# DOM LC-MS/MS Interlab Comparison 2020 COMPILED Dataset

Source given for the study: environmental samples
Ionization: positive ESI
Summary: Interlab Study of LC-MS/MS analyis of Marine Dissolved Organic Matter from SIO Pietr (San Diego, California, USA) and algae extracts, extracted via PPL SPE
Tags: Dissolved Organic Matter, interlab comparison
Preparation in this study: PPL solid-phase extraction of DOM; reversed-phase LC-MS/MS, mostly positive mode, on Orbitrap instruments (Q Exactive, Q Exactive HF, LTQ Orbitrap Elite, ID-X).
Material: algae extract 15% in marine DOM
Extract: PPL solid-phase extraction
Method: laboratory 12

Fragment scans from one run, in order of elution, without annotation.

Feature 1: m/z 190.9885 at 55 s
# M/Z, RA
86.993, 4
100.025, 15
105.004, 10
105.963, 3
110.009, 6
118.035, 7
123.014, 3
128.019, 100
146.030, 29
151.035, 2
184.989, 2
190.989, 4

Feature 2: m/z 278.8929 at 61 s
# M/Z, RA
58.066, 3
74.061, 2
80.949, 14
82.945, 5
104.108, 4
116.071, 4
149.023, 10
164.921, 100
261.145, 4

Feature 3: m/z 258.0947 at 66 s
# M/Z, RA
151.086, 5
163.086, 3
170.081, 6
184.084, 52
185.092, 15
199.107, 5
208.084, 4
211.107, 5
212.079, 13
213.087, 30
223.107, 17
241.118, 5
244.105, 100
258.094, 7

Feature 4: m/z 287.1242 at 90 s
# M/Z, RA
83.050, 5
84.045, 4
98.061, 4
111.044, 6
168.065, 4
227.103, 5
241.099, 5
247.066, 6
248.108, 7
255.097, 5
257.113, 4
259.129, 5
269.115, 5
287.124, 100

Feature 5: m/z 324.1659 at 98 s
# M/Z, RA
74.061, 33
84.045, 18
85.029, 23
87.045, 20
97.029, 20
98.061, 18
116.071, 37
130.087, 92
131.071, 18
146.081, 40
274.129, 31
292.140, 82
306.155, 74
324.164, 100

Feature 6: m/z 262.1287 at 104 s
# M/Z, RA
74.061, 31
83.050, 18
84.045, 17
85.029, 21
111.044, 23
116.071, 16
126.055, 21
128.071, 17
144.066, 21
161.012, 20
184.097, 23
226.107, 14
244.118, 37
262.127, 100

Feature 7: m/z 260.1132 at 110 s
# M/Z, RA
70.066, 12
72.082, 13
84.045, 13
84.081, 16
86.097, 12
116.071, 14
152.071, 27
154.086, 11
160.097, 9
182.081, 16
200.092, 12
214.107, 31
224.092, 13
260.111, 100

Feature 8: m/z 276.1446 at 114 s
# M/Z, RA
58.066, 70
60.045, 100
83.050, 81
84.045, 99
95.050, 63
98.061, 85
110.061, 65
111.045, 90
126.055, 72
128.070, 55
129.055, 56
138.055, 97
184.097, 55
258.132, 86

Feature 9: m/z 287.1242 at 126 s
# M/Z, RA
58.066, 67
70.066, 98
72.082, 57
83.050, 70
84.045, 46
86.097, 100
88.077, 69
98.061, 61
110.061, 48
111.045, 85
121.029, 91
126.055, 47
181.050, 64
210.077, 53

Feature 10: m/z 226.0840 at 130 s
# M/Z, RA
70.066, 70
75.027, 64
84.081, 45
93.070, 44
112.075, 43
123.081, 71
165.055, 64
166.085, 48
175.016, 100
177.012, 71
180.065, 65
180.101, 57
208.095, 72
208.133, 91

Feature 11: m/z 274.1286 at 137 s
# M/Z, RA
58.066, 67
74.061, 75
84.045, 70
84.081, 68
86.097, 80
88.077, 83
95.050, 83
109.065, 82
110.060, 100
137.060, 69
141.102, 86
151.076, 79
179.070, 92
197.081, 91

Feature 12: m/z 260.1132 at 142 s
# M/Z, RA
70.066, 8
86.097, 7
130.086, 22
136.076, 6
152.071, 21
154.086, 11
160.097, 9
172.043, 12
182.081, 13
200.092, 9
214.107, 30
224.092, 10
242.102, 8
260.112, 100

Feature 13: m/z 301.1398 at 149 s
# M/Z, RA
70.066, 94
72.082, 55
83.050, 100
84.045, 40
84.082, 48
86.097, 80
111.045, 76
128.071, 52
130.086, 52
202.107, 40
223.109, 42
226.094, 55
283.131, 44
286.116, 49

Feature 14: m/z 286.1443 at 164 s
# M/Z, RA
58.066, 2
70.066, 4
72.082, 2
84.045, 2
86.097, 2
110.060, 2
111.045, 3
128.071, 3
140.082, 3
201.091, 4
226.143, 2
229.086, 3
268.155, 2
286.143, 100

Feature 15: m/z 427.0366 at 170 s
# M/Z, RA
70.066, 3
126.055, 4
197.056, 4
212.056, 4
239.103, 3
241.118, 4
244.081, 4
269.113, 54
270.118, 5
271.129, 27
285.108, 4
299.124, 8
300.132, 3
427.036, 100

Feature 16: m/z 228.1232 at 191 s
# M/Z, RA
74.025, 6
80.050, 8
95.086, 14
122.097, 100
123.081, 7
123.100, 5
130.086, 5
150.091, 11
154.086, 8
168.102, 8
182.118, 70
196.096, 6
210.076, 5
228.120, 53

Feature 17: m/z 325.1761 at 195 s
# M/Z, RA
124.076, 16
136.076, 83
153.102, 43
155.070, 19
218.118, 22
220.097, 10
250.144, 13
262.107, 10
278.139, 38
279.135, 12
307.129, 32
307.167, 14
308.114, 16
325.179, 100

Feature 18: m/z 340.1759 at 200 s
# M/Z, RA
124.076, 7
262.109, 7
277.118, 7
294.098, 7
295.128, 9
304.118, 8
321.107, 9
321.145, 12
322.092, 11
322.127, 14
322.165, 8
323.123, 17
323.162, 8
340.174, 100

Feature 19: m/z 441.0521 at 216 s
# M/Z, RA
70.066, 4
211.072, 4
223.107, 4
239.103, 4
251.104, 5
271.092, 4
283.129, 50
284.132, 6
285.145, 31
299.124, 6
313.140, 8
314.144, 4
423.132, 4
441.052, 100

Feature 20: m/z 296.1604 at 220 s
# M/Z, RA
74.025, 38
105.070, 17
132.081, 22
133.065, 14
149.096, 59
162.103, 27
165.091, 69
190.123, 16
191.107, 34
192.102, 38
208.133, 45
238.107, 44
250.144, 100
254.139, 16

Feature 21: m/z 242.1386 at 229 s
# M/Z, RA
70.066, 9
80.050, 7
86.097, 19
88.040, 11
95.086, 15
122.097, 100
130.086, 39
150.091, 16
168.102, 9
182.118, 87
183.120, 7
196.170, 7
210.112, 7
242.136, 57

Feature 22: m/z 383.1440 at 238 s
# M/Z, RA
217.086, 44
284.186, 61
306.097, 35
319.122, 38
320.115, 47
333.108, 52
337.137, 38
338.125, 34
347.116, 37
351.119, 55
365.132, 91
365.172, 36
366.116, 73
383.144, 100

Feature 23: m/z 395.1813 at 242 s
# M/Z, RA
124.076, 10
289.115, 10
317.110, 9
318.097, 9
335.123, 12
349.135, 14
350.125, 12
363.117, 16
376.146, 10
377.129, 24
377.171, 12
378.113, 16
378.160, 15
395.182, 100

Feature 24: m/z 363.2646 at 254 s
# M/Z, RA
105.070, 4
119.086, 3
169.100, 2
215.107, 2
264.196, 2
300.126, 2
303.133, 3
317.148, 3
319.203, 5
331.130, 4
345.143, 5
345.183, 2
346.129, 4
363.266, 100

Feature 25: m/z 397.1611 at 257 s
# M/Z, RA
70.066, 38
95.050, 43
189.092, 37
217.086, 42
274.110, 40
319.127, 38
333.141, 34
334.130, 44
337.139, 38
347.123, 38
365.135, 78
379.149, 100
380.132, 71
380.174, 37

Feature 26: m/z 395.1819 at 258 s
# M/Z, RA
86.097, 13
229.086, 12
271.098, 14
298.202, 12
331.120, 14
335.120, 16
349.134, 18
363.120, 16
363.157, 20
377.126, 30
377.175, 27
378.112, 18
378.158, 16
395.181, 100

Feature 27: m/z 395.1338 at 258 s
# M/Z, RA
86.097, 39
120.081, 41
187.075, 44
317.109, 55
331.120, 55
335.121, 54
349.134, 53
359.114, 47
363.116, 69
363.157, 60
377.128, 100
377.177, 78
378.111, 48
378.159, 59

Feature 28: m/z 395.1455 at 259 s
# M/Z, RA
120.081, 39
136.076, 31
173.096, 34
285.114, 34
317.149, 34
331.121, 43
349.134, 46
363.116, 55
363.157, 40
377.127, 63
377.176, 59
378.119, 43
378.155, 32
395.141, 100

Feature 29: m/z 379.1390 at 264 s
# M/Z, RA
86.097, 55
120.081, 63
213.092, 53
227.107, 51
269.118, 60
301.112, 53
315.126, 53
319.126, 63
333.144, 71
347.123, 67
347.161, 98
361.136, 100
361.176, 62
362.126, 55

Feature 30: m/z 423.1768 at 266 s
# M/Z, RA
86.097, 36
95.050, 36
120.081, 45
331.121, 29
345.143, 39
359.121, 44
360.147, 32
363.151, 41
373.140, 36
377.126, 32
391.150, 100
405.124, 43
405.169, 72
406.152, 57

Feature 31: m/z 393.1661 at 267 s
# M/Z, RA
72.082, 18
120.081, 14
227.106, 16
301.112, 15
315.129, 15
333.142, 14
343.128, 15
347.157, 17
361.140, 29
362.130, 15
375.156, 29
376.141, 15
376.182, 15
393.164, 100

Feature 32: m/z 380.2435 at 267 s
# M/Z, RA
86.097, 9
120.081, 7
136.076, 6
196.097, 5
201.092, 5
316.120, 5
320.113, 5
334.126, 6
349.139, 9
362.121, 6
362.162, 5
363.106, 7
363.154, 12
380.248, 100

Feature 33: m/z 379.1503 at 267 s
# M/Z, RA
86.097, 19
273.115, 22
315.127, 19
319.126, 25
333.146, 28
334.130, 18
347.123, 39
347.160, 23
361.098, 17
361.137, 35
361.177, 27
362.120, 28
362.162, 22
379.148, 100

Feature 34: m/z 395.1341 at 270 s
# M/Z, RA
109.065, 53
120.081, 98
124.076, 54
136.076, 54
289.111, 57
317.105, 57
335.120, 59
349.133, 55
350.126, 59
363.154, 56
377.126, 100
377.177, 91
378.119, 69
378.160, 79

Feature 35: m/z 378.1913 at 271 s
# M/Z, RA
70.066, 8
98.061, 7
199.112, 7
211.112, 7
227.106, 7
315.122, 10
332.151, 11
333.139, 11
347.124, 13
347.160, 7
360.150, 12
361.136, 14
361.175, 7
378.190, 100

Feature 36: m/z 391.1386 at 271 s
# M/Z, RA
86.097, 51
109.065, 51
116.071, 50
149.023, 94
199.111, 47
285.113, 49
327.124, 52
331.122, 50
345.137, 77
346.129, 58
359.122, 62
373.132, 100
373.178, 75
374.124, 48

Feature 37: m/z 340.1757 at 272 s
# M/Z, RA
80.050, 24
88.040, 43
95.086, 20
96.081, 16
114.092, 16
140.070, 14
166.086, 14
202.123, 15
209.165, 21
262.144, 14
280.155, 74
294.170, 15
322.249, 18
340.173, 100

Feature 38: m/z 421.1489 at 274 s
# M/Z, RA
83.050, 33
107.086, 36
109.065, 36
120.081, 43
135.081, 34
199.113, 33
227.106, 33
297.113, 42
343.126, 36
361.136, 34
375.149, 38
389.134, 52
403.144, 100
403.259, 39

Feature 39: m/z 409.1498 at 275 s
# M/Z, RA
81.071, 40
124.076, 43
197.096, 38
331.123, 49
332.114, 52
345.137, 48
346.131, 39
349.138, 40
363.152, 40
364.140, 46
373.135, 40
377.130, 79
391.144, 100
392.127, 64

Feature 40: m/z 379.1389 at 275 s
# M/Z, RA
109.065, 42
187.075, 37
227.108, 36
273.114, 35
287.130, 43
301.112, 51
319.126, 51
333.137, 50
347.122, 100
347.161, 52
361.135, 97
361.175, 48
362.121, 58
362.161, 50

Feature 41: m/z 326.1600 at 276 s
# M/Z, RA
59.050, 23
95.086, 29
119.086, 23
161.096, 26
175.112, 31
193.122, 22
203.106, 34
248.092, 22
280.120, 22
280.154, 27
294.098, 27
308.113, 49
308.149, 28
326.163, 100

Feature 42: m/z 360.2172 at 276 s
# M/Z, RA
83.050, 3
86.097, 4
93.071, 3
99.045, 3
102.056, 3
109.066, 3
110.061, 3
119.086, 3
143.118, 3
227.106, 4
301.114, 3
315.128, 4
343.162, 3
360.218, 100

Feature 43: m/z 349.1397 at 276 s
# M/Z, RA
98.061, 19
158.081, 36
199.042, 24
215.107, 16
229.084, 18
289.116, 27
303.127, 21
317.113, 34
317.150, 32
331.125, 26
331.166, 22
332.113, 16
332.151, 16
349.138, 100

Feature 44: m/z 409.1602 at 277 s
# M/Z, RA
120.081, 43
227.106, 35
243.101, 34
317.109, 39
331.123, 40
332.114, 35
345.139, 41
349.135, 40
363.150, 39
377.132, 71
377.173, 33
391.147, 90
392.129, 48
409.156, 100

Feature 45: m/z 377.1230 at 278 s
# M/Z, RA
70.066, 39
121.065, 40
173.096, 45
241.123, 43
285.114, 38
317.147, 64
331.120, 55
331.158, 54
345.106, 47
345.144, 83
346.134, 40
359.115, 65
359.160, 100
360.148, 59

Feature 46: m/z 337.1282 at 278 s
# M/Z, RA
189.090, 47
203.107, 51
231.099, 50
273.115, 47
274.108, 56
277.117, 54
291.128, 44
292.119, 62
305.114, 89
305.150, 68
319.126, 80
319.165, 58
320.114, 100
320.151, 52

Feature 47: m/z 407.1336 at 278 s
# M/Z, RA
72.082, 55
86.097, 44
95.050, 38
105.070, 41
120.081, 88
241.122, 38
255.103, 39
315.126, 42
361.133, 44
375.154, 53
389.123, 100
389.169, 68
390.156, 62
407.139, 78

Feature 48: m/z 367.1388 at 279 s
# M/Z, RA
164.070, 38
189.091, 43
201.091, 41
215.107, 37
243.102, 40
261.115, 35
289.112, 51
290.103, 37
303.126, 46
335.123, 100
335.162, 46
349.136, 88
350.120, 55
350.164, 41

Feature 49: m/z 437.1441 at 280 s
# M/Z, RA
83.050, 50
86.097, 62
95.050, 62
120.081, 87
136.076, 53
213.092, 49
285.113, 49
359.118, 47
391.142, 52
405.124, 58
405.165, 68
419.135, 67
419.187, 100
420.129, 65

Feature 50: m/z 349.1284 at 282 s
# M/Z, RA
109.065, 56
127.039, 71
159.081, 58
199.042, 77
201.091, 57
289.115, 65
303.126, 75
304.191, 89
317.115, 100
317.146, 88
331.124, 91
331.160, 93
332.115, 78
332.149, 72

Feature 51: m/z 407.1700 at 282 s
# M/Z, RA
70.066, 45
86.097, 68
120.081, 67
136.076, 53
173.096, 46
283.097, 43
315.131, 56
329.106, 57
347.159, 77
375.116, 43
375.159, 70
389.122, 72
389.173, 100
390.158, 48

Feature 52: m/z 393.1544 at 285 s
# M/Z, RA
83.050, 39
95.050, 38
199.112, 41
213.090, 44
241.086, 40
287.130, 38
315.129, 45
329.140, 38
333.143, 40
361.139, 82
375.059, 58
375.113, 40
375.155, 100
376.140, 85

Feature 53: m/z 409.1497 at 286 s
# M/Z, RA
86.097, 77
120.081, 57
136.076, 60
215.107, 53
331.121, 94
345.136, 65
359.121, 54
363.150, 73
373.133, 66
377.129, 89
391.142, 100
391.185, 55
392.135, 62
392.175, 59

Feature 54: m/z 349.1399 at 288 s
# M/Z, RA
173.096, 13
215.105, 15
215.154, 15
243.104, 12
285.114, 12
289.115, 13
303.127, 19
317.119, 16
317.148, 17
331.124, 18
331.161, 16
332.114, 12
332.150, 16
349.139, 100

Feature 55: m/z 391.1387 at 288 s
# M/Z, RA
95.050, 60
149.023, 100
215.107, 58
239.107, 59
257.118, 55
285.114, 64
313.112, 59
331.123, 58
345.136, 75
359.121, 55
359.161, 69
373.130, 80
373.173, 62
374.162, 59

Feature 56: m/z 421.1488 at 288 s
# M/Z, RA
70.066, 30
86.097, 33
95.050, 38
109.065, 34
111.044, 33
120.081, 37
147.081, 35
344.115, 33
361.134, 40
375.147, 38
389.128, 52
403.140, 55
403.194, 47
421.145, 100

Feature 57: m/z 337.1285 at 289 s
# M/Z, RA
161.096, 51
173.096, 50
189.091, 53
203.106, 52
231.100, 62
232.096, 57
273.111, 53
277.116, 69
291.127, 53
305.113, 100
305.150, 68
319.124, 81
320.114, 69
320.150, 69

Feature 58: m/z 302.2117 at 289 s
# M/Z, RA
69.071, 2
81.071, 2
93.071, 2
97.065, 1
133.101, 2
137.059, 2
145.101, 1
157.101, 2
173.096, 2
197.096, 2
215.106, 2
257.118, 2
271.106, 2
302.210, 100

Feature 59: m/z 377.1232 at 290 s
# M/Z, RA
83.050, 47
86.097, 64
135.081, 48
155.070, 61
227.106, 56
243.100, 52
285.113, 51
317.144, 61
331.119, 47
331.156, 51
345.144, 85
359.117, 61
359.157, 100
360.146, 69

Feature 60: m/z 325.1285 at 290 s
# M/Z, RA
109.065, 62
119.086, 59
159.080, 59
173.095, 62
177.091, 63
201.091, 71
205.084, 63
219.101, 82
248.092, 81
280.118, 61
293.112, 65
294.098, 82
307.125, 100
308.113, 100

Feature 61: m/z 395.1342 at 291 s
# M/Z, RA
109.065, 59
120.081, 57
227.106, 56
271.097, 60
318.135, 54
331.121, 79
345.143, 100
349.131, 60
363.115, 60
363.155, 89
376.138, 84
377.124, 79
377.175, 80
395.139, 83

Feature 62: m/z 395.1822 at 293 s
# M/Z, RA
95.050, 36
120.081, 35
180.102, 42
271.098, 35
317.104, 42
349.130, 43
359.150, 37
363.156, 74
376.141, 55
377.129, 56
377.176, 56
378.119, 36
378.158, 47
395.179, 100

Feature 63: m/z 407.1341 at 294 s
# M/Z, RA
83.050, 61
86.097, 68
120.081, 55
135.080, 56
331.127, 55
343.121, 90
347.118, 63
371.119, 51
375.155, 96
376.144, 52
389.128, 59
389.173, 90
390.155, 62
407.137, 100

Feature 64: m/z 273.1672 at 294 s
# M/Z, RA
58.066, 3
70.066, 2
93.070, 3
99.045, 6
139.075, 3
143.085, 3
157.101, 3
171.117, 3
185.096, 4
199.112, 4
213.090, 3
213.127, 2
227.107, 4
273.167, 100

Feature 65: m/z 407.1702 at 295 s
# M/Z, RA
70.066, 75
86.097, 80
120.082, 59
269.119, 84
301.110, 59
315.129, 69
331.129, 73
343.120, 94
361.132, 75
375.158, 94
376.142, 71
389.129, 85
389.173, 100
390.156, 70

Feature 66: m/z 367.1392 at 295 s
# M/Z, RA
173.096, 49
187.112, 44
189.091, 46
201.090, 54
215.108, 45
243.101, 56
289.112, 52
303.126, 50
321.135, 55
335.122, 100
335.160, 55
349.130, 86
350.120, 47
350.164, 58

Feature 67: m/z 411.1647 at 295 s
# M/Z, RA
109.066, 68
137.060, 48
159.080, 44
163.076, 46
173.096, 51
243.102, 55
287.129, 63
334.130, 51
365.165, 49
379.151, 60
380.134, 46
393.159, 54
394.148, 71
411.163, 100

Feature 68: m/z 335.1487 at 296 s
# M/Z, RA
157.101, 63
159.081, 51
173.096, 55
201.092, 50
215.104, 49
229.086, 48
275.138, 64
289.110, 46
289.147, 47
303.096, 55
303.134, 100
317.107, 61
317.144, 88
318.134, 70

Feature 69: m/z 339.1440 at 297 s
# M/Z, RA
121.065, 49
161.096, 49
173.096, 57
201.090, 43
203.107, 49
234.112, 58
262.108, 80
280.118, 50
290.103, 68
294.134, 52
307.129, 78
308.114, 73
321.140, 60
322.129, 100

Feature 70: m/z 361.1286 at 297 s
# M/Z, RA
86.097, 54
93.071, 21
102.055, 27
107.086, 22
146.118, 24
157.101, 21
187.144, 39
255.101, 21
269.116, 22
315.125, 30
329.116, 25
329.146, 22
343.157, 25
361.134, 100

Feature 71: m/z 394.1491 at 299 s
# M/Z, RA
95.050, 50
157.101, 47
159.081, 59
185.096, 49
213.091, 56
243.101, 58
271.097, 53
316.121, 52
359.149, 55
363.115, 55
376.138, 100
377.127, 58
377.167, 58
394.148, 76

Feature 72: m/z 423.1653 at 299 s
# M/Z, RA
86.097, 24
95.050, 28
120.081, 28
173.096, 28
317.102, 28
345.140, 27
359.116, 27
363.152, 31
377.163, 29
387.146, 27
391.151, 64
405.164, 70
406.150, 33
423.165, 100

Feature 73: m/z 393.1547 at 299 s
# M/Z, RA
109.065, 42
227.107, 44
241.123, 41
287.130, 51
301.110, 49
301.145, 43
315.126, 51
316.120, 42
329.140, 59
333.140, 56
347.152, 43
361.138, 68
375.151, 100
376.137, 69

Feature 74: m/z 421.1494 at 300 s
# M/Z, RA
86.097, 95
95.050, 56
109.065, 56
120.081, 88
269.118, 48
357.136, 48
361.134, 51
375.149, 67
389.130, 65
389.171, 48
403.137, 92
403.186, 63
404.134, 61
421.154, 100

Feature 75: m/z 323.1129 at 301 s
# M/Z, RA
120.081, 77
145.101, 53
173.096, 59
189.091, 56
203.106, 51
217.086, 66
246.113, 62
277.104, 53
290.160, 54
291.133, 100
292.118, 57
305.109, 63
305.146, 81
306.134, 85

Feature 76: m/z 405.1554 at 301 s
# M/Z, RA
83.050, 50
95.050, 52
111.045, 51
135.080, 51
211.112, 62
239.107, 56
285.115, 53
299.128, 69
313.109, 49
341.139, 55
359.153, 60
373.139, 72
387.147, 100
388.141, 58

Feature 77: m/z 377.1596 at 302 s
# M/Z, RA
70.066, 53
107.086, 44
147.080, 40
161.096, 48
211.112, 45
215.107, 38
243.101, 52
257.117, 42
271.133, 54
317.147, 47
345.144, 100
359.118, 43
359.159, 66
360.144, 53

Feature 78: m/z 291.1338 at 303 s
# M/Z, RA
131.086, 7
143.086, 6
145.101, 7
157.101, 7
185.096, 6
203.105, 6
231.102, 7
240.159, 8
245.118, 8
246.112, 9
259.106, 6
273.118, 7
274.108, 7
291.133, 100

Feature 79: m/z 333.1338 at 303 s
# M/Z, RA
81.071, 67
157.101, 58
173.096, 59
199.111, 61
227.106, 78
241.122, 65
245.115, 62
273.116, 88
287.129, 83
301.118, 100
315.091, 58
315.127, 80
315.166, 54
316.120, 59

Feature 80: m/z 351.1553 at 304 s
# M/Z, RA
161.096, 23
246.111, 22
273.115, 23
274.106, 22
277.117, 34
287.129, 26
291.128, 23
305.142, 25
319.129, 62
320.113, 28
333.139, 51
334.129, 41
334.166, 24
351.153, 100

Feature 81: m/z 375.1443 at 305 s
# M/Z, RA
70.066, 60
83.050, 59
93.071, 48
95.050, 52
109.065, 66
149.060, 47
174.113, 100
227.105, 69
255.138, 47
311.127, 58
315.129, 54
329.141, 76
343.126, 50
357.137, 71

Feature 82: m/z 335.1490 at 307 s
# M/Z, RA
159.117, 56
173.096, 59
201.091, 57
215.107, 60
229.121, 54
243.101, 52
257.117, 52
271.135, 59
275.135, 57
289.109, 50
289.141, 55
303.135, 100
317.143, 69
318.136, 65

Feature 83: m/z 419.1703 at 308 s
# M/Z, RA
70.066, 100
107.086, 72
135.081, 80
145.101, 71
227.107, 68
267.102, 70
269.117, 67
359.117, 67
373.169, 88
387.154, 97
400.287, 67
401.124, 72
401.165, 92
402.155, 72

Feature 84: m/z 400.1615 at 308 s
# M/Z, RA
59.050, 68
89.060, 63
95.050, 51
101.060, 100
109.065, 47
147.080, 47
159.065, 67
189.091, 43
219.101, 41
259.097, 42
305.102, 43
337.131, 45
365.122, 43
368.135, 44

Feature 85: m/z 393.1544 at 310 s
# M/Z, RA
109.066, 44
199.113, 41
215.107, 43
227.106, 52
255.103, 43
269.118, 58
287.130, 53
315.127, 42
329.144, 53
347.153, 44
357.134, 50
361.137, 88
375.148, 100
376.143, 45

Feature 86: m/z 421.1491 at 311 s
# M/Z, RA
83.050, 42
86.097, 100
120.081, 100
241.123, 42
269.118, 48
343.121, 43
357.135, 51
375.145, 55
389.131, 49
403.142, 47
403.182, 47
404.134, 46
404.173, 45
421.153, 76

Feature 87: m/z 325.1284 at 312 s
# M/Z, RA
119.086, 81
145.101, 66
159.080, 74
191.107, 66
201.091, 74
219.101, 98
248.091, 66
248.128, 68
261.111, 85
279.120, 69
294.098, 72
307.121, 90
308.113, 100
308.150, 78

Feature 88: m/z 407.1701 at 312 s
# M/Z, RA
171.118, 60
211.112, 56
213.091, 56
241.121, 75
255.102, 53
283.133, 58
301.111, 66
315.127, 63
347.154, 55
361.130, 59
375.109, 71
375.159, 96
389.118, 77
389.171, 100

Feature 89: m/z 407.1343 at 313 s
# M/Z, RA
107.086, 40
159.081, 42
161.096, 44
201.092, 46
213.092, 43
215.107, 41
227.107, 51
315.128, 41
329.103, 40
329.141, 41
375.156, 79
389.125, 52
389.169, 100
407.135, 56

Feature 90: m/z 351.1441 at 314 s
# M/Z, RA
203.107, 48
231.100, 64
245.117, 51
259.132, 49
273.114, 54
274.108, 47
287.129, 58
291.130, 51
305.141, 66
306.134, 47
315.123, 49
319.128, 100
333.135, 100
334.128, 57

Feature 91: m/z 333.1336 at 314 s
# M/Z, RA
107.086, 51
109.065, 56
157.101, 57
185.096, 53
199.112, 59
213.092, 51
227.107, 89
241.123, 58
245.115, 55
273.115, 68
287.129, 100
301.116, 86
315.094, 97
316.156, 61
